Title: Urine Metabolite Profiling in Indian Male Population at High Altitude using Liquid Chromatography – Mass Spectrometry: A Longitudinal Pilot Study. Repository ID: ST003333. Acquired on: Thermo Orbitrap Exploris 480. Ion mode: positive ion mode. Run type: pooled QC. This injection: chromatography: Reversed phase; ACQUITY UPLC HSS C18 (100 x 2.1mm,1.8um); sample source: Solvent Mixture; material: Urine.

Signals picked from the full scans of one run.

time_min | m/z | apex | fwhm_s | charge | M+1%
0.89 | 195.134 | 3.2e6 | 6 | - | -
0.89 | 697.228 | 2.9e6 | 7 | - | -
0.89 | 228.098 | 2.8e6 | 4 | - | -
0.89 | 285.218 | 2.6e6 | 3 | - | -
0.89 | 204.087 | 2.5e6 | 9 | - | -
0.89 | 224.059 | 2.5e6 | 6 | - | -
0.89 | 153.022 | 2.1e6 | 7 | - | -
0.89 | 199.064 | 2.0e6 | 6 | - | -
0.90 | 142.123 | 8.4e6 | 5 | 1 | 8
0.90 | 150.078 | 6.4e6 | 5 | - | -
0.90 | 216.098 | 6.2e6 | 5 | - | -
0.90 | 194.048 | 5.6e6 | 7 | - | -
0.90 | 111.055 | 3.4e6 | 11 | - | -
0.90 | 219.084 | 3.2e6 | 4 | - | -
0.90 | 314.085 | 3.2e6 | 7 | - | -
0.90 | 543.133 | 3.1e6 | 7 | - | -
0.90 | 485.138 | 3.0e6 | 6 | - | -
0.90 | 199.072 | 2.4e6 | 7 | - | -
0.90 | 185.042 | 2.1e6 | 6 | - | -
0.90 | 142.939 | 2.0e6 | 4 | - | -
0.90 | 195.074 | 2.0e6 | 6 | - | -
0.90 | 236.150 | 2.0e6 | 4 | - | -
0.90 | 175.004 | 2.0e6 | 6 | - | -
0.90 | 618.236 | 1.9e6 | 9 | - | -
0.92 | 167.093 | 1.2e7 | 5 | - | -
0.92 | 527.159 | 1.1e7 | 6 | 1 | 17
0.92 | 189.074 | 8.6e6 | 5 | - | -
0.92 | 283.042 | 7.3e6 | 5 | - | -
0.92 | 161.092 | 6.2e6 | 5 | - | -
0.92 | 390.153 | 3.1e6 | 4 | - | -
0.92 | 158.093 | 2.8e6 | 8 | - | -
0.92 | 238.038 | 2.6e6 | 6 | - | -
0.92 | 109.032 | 2.6e6 | 7 | - | -
0.92 | 183.069 | 2.3e6 | 6 | - | -
0.92 | 260.088 | 2.3e6 | 6 | - | -
0.92 | 246.145 | 2.1e6 | 4 | - | -
0.94 | 277.093 | 1.9e7 | 4 | 1 | 12
0.94 | 203.035 | 1.6e7 | 6 | - | -
0.94 | 188.103 | 1.0e7 | 4 | - | -
0.94 | 163.043 | 8.9e6 | 5 | - | -
0.94 | 254.089 | 4.9e6 | 4 | - | -
0.94 | 351.032 | 3.5e6 | 5 | - | -
0.94 | 186.088 | 3.5e6 | 5 | - | -
0.94 | 371.114 | 3.2e6 | 3 | - | -
0.94 | 219.009 | 2.9e6 | 5 | - | -
0.94 | 152.057 | 2.9e6 | 4 | - | -
0.94 | 604.245 | 2.6e6 | 7 | - | -
0.95 | 211.069 | 1.8e7 | 5 | 1 | 8
0.95 | 189.087 | 8.8e6 | 8 | - | -
0.95 | 261.145 | 8.4e6 | 9 | 1 | 17
0.95 | 201.160 | 8.1e6 | 5 | - | -
0.95 | 689.212 | 5.8e6 | 6 | 1 | 27
0.95 | 126.091 | 5.4e6 | 8 | - | -
0.95 | 291.107 | 5.3e6 | 6 | - | -
0.95 | 369.130 | 3.7e6 | 4 | - | -
0.95 | 172.061 | 3.7e6 | 8 | - | -
0.95 | 227.043 | 3.3e6 | 4 | - | -
0.95 | 380.118 | 3.2e6 | 5 | - | -
0.95 | 369.043 | 2.3e6 | 9 | - | -
0.95 | 355.125 | 2.3e6 | 4 | - | -
0.95 | 155.043 | 2.2e6 | 6 | - | -
0.95 | 270.122 | 2.0e6 | 6 | - | -
0.97 | 162.076 | 1.2e7 | 5 | - | -
0.97 | 283.033 | 1.1e7 | 5 | - | -
0.97 | 245.077 | 7.5e6 | 6 | - | -
0.97 | 114.069 | 7.3e6 | 8 | - | -
0.97 | 102.091 | 5.9e6 | 4 | - | -
0.97 | 231.171 | 5.6e6 | 7 | 1 | 13
0.97 | 128.082 | 5.2e6 | 6 | - | -
0.97 | 133.061 | 5.1e6 | 9 | - | -
0.97 | 631.078 | 4.3e6 | 4 | - | -
0.97 | 211.105 | 3.6e6 | 5 | - | -
0.97 | 173.079 | 2.6e6 | 7 | - | -
0.97 | 218.127 | 2.5e6 | 6 | - | -
0.97 | 241.130 | 2.5e6 | 6 | - | -
0.97 | 153.058 | 2.4e6 | 7 | - | -
0.97 | 402.983 | 2.3e6 | 6 | - | -
0.97 | 633.093 | 2.1e6 | 4 | - | -
0.97 | 511.129 | 2.1e6 | 4 | - | -
0.97 | 387.009 | 2.1e6 | 6 | - | -
0.97 | 307.081 | 2.0e6 | 5 | - | -
0.99 | 100.076 | 1.4e7 | 5 | - | -
0.99 | 178.053 | 1.3e7 | 6 | 1 | 8
0.99 | 269.075 | 1.1e7 | 5 | - | -
0.99 | 154.061 | 8.8e6 | 3 | - | -
0.99 | 177.087 | 7.7e6 | 8 | - | -
0.99 | 199.069 | 6.5e6 | 4 | - | -
0.99 | 209.056 | 5.8e6 | 5 | - | -
0.99 | 115.050 | 5.2e6 | 6 | - | -
0.99 | 301.162 | 3.8e6 | 4 | - | -
0.99 | 198.038 | 3.7e6 | 4 | - | -
0.99 | 256.104 | 3.6e6 | 8 | - | -
0.99 | 200.035 | 3.3e6 | 4 | - | -
0.99 | 147.090 | 3.0e6 | 5 | - | -
0.99 | 186.113 | 2.8e6 | 12 | - | -
0.99 | 239.139 | 2.6e6 | 4 | - | -
0.99 | 154.050 | 2.5e6 | 11 | - | -
0.99 | 313.053 | 2.5e6 | 9 | - | -
0.99 | 248.020 | 2.5e6 | 5 | - | -
0.99 | 204.136 | 2.5e6 | 5 | - | -
0.99 | 180.088 | 2.2e6 | 4 | - | -
0.99 | 623.102 | 2.2e6 | 4 | - | -
0.99 | 253.080 | 2.0e6 | 5 | - | -
0.99 | 155.045 | 1.9e6 | 6 | - | -
1.00 | 173.092 | 1.6e7 | 4 | - | -
1.00 | 231.098 | 1.6e7 | 12 | 1 | 10
1.00 | 339.142 | 1.4e7 | 4 | - | -
1.00 | 357.050 | 1.4e7 | 6 | - | -
1.00 | 112.051 | 9.5e6 | 5 | - | -
1.00 | 208.072 | 7.0e6 | 4 | - | -
1.00 | 185.129 | 6.2e6 | 6 | - | -
1.00 | 199.156 | 4.7e6 | 4 | - | -
1.00 | 379.032 | 3.6e6 | 5 | - | -
1.00 | 124.039 | 3.4e6 | 11 | - | -
1.00 | 190.061 | 3.3e6 | 4 | - | -
1.00 | 364.118 | 3.1e6 | 5 | - | -
1.00 | 395.006 | 2.9e6 | 6 | - | -
1.00 | 221.065 | 2.7e6 | 7 | - | -
1.00 | 470.110 | 2.2e6 | 9 | - | -
1.00 | 210.088 | 2.0e6 | 5 | - | -
1.00 | 160.043 | 2.0e6 | 6 | - | -
1.00 | 328.076 | 2.0e6 | 4 | - | -
1.02 | 181.072 | 1.9e7 | 10 | - | -
1.02 | 341.048 | 1.6e7 | 5 | - | -
1.02 | 168.113 | 1.2e7 | 5 | - | -
1.02 | 126.066 | 1.1e7 | 3 | - | -
1.02 | 123.055 | 8.6e6 | 4 | - | -
1.02 | 182.081 | 8.3e6 | 5 | - | -
1.02 | 255.134 | 7.2e6 | 5 | - | -
1.02 | 243.145 | 6.2e6 | 4 | - | -
1.02 | 286.151 | 6.0e6 | 5 | - | -
1.02 | 302.087 | 5.9e6 | 7 | 1 | 14
1.02 | 157.072 | 5.6e6 | 8 | - | -
1.02 | 368.157 | 5.1e6 | 7 | - | -
1.02 | 300.229 | 4.7e6 | 4 | - | -
1.02 | 252.972 | 4.2e6 | 5 | - | -
1.02 | 236.998 | 4.0e6 | 4 | - | -
1.02 | 335.069 | 3.2e6 | 4 | - | -
1.02 | 328.114 | 2.7e6 | 6 | - | -
1.02 | 121.040 | 2.6e6 | 4 | - | -
1.02 | 173.056 | 2.6e6 | 9 | - | -
1.02 | 241.080 | 2.4e6 | 6 | - | -
1.02 | 262.129 | 2.2e6 | 6 | - | -
1.02 | 357.214 | 2.1e6 | 5 | - | -
1.03 | 258.109 | 2.0e7 | 4 | - | -
1.03 | 286.140 | 1.7e7 | 5 | 1 | 16
1.03 | 172.097 | 1.7e7 | 4 | - | -
1.03 | 351.159 | 1.3e7 | 9 | 1 | 20
1.03 | 145.134 | 1.0e7 | 4 | - | -
1.03 | 163.123 | 9.8e6 | 4 | - | -
1.03 | 199.083 | 9.3e6 | 8 | - | -
1.03 | 212.005 | 6.7e6 | 4 | - | -
1.03 | 426.064 | 6.4e6 | 5 | - | -
1.03 | 150.077 | 6.3e6 | 4 | - | -
1.03 | 407.044 | 6.3e6 | 3 | - | -
1.03 | 273.109 | 4.9e6 | 6 | - | -
1.03 | 344.146 | 4.6e6 | 5 | - | -
1.03 | 248.113 | 4.6e6 | 11 | - | -
1.03 | 145.050 | 4.3e6 | 5 | - | -
1.03 | 274.092 | 4.0e6 | 5 | - | -
1.03 | 193.034 | 3.7e6 | 4 | - | -
1.03 | 261.095 | 3.2e6 | 4 | - | -
1.03 | 175.024 | 3.1e6 | 4 | - | -
1.03 | 416.131 | 2.5e6 | 9 | - | -
1.03 | 244.093 | 2.2e6 | 6 | - | -
1.03 | 163.087 | 2.0e6 | 4 | - | -
1.03 | 343.162 | 2.0e6 | 6 | - | -
1.03 | 184.108 | 1.9e6 | 5 | - | -
1.03 | 182.067 | 1.9e6 | 5 | - | -
1.03 | 315.178 | 1.9e6 | 8 | - | -
1.05 | 247.140 | 1.4e7 | 5 | - | -
1.05 | 210.061 | 1.0e7 | 5 | - | -
1.05 | 206.114 | 4.6e6 | 7 | - | -
1.05 | 243.171 | 4.5e6 | 4 | - | -
1.05 | 168.066 | 4.0e6 | 9 | - | -
1.05 | 327.130 | 3.3e6 | 6 | - | -
1.05 | 313.065 | 3.3e6 | 11 | - | -
1.05 | 219.098 | 2.3e6 | 9 | - | -
1.05 | 213.135 | 1.9e6 | 5 | - | -
1.07 | 250.038 | 1.2e7 | 8 | 1 | 11
1.07 | 283.117 | 4.4e6 | 5 | - | -
1.07 | 337.064 | 3.3e6 | 4 | - | -
1.07 | 291.083 | 2.9e6 | 5 | - | -
1.07 | 134.045 | 2.5e6 | 6 | - | -
1.08 | 239.225 | 1.5e7 | 5 | 1 | 13
1.08 | 167.070 | 8.8e6 | 4 | - | -
1.08 | 186.076 | 4.6e6 | 9 | - | -
1.08 | 133.032 | 4.2e6 | 12 | - | -
1.08 | 167.057 | 4.0e6 | 3 | - | -
1.08 | 226.069 | 2.8e6 | 6 | - | -
1.08 | 255.145 | 2.7e6 | 6 | - | -
1.08 | 137.027 | 2.1e6 | 8 | - | -
1.08 | 103.125 | 2.0e6 | 6 | - | -
1.10 | 247.129 | 8.4e6 | 8 | 1 | 10
1.10 | 171.149 | 4.1e6 | 8 | - | -
1.10 | 291.112 | 2.5e6 | 12 | - | -
1.10 | 144.113 | 2.4e6 | 8 | - | -
1.10 | 164.069 | 2.1e6 | 5 | - | -
1.10 | 104.053 | 2.0e6 | 6 | - | -
1.11 | 283.140 | 1.3e7 | 5 | 1 | 16
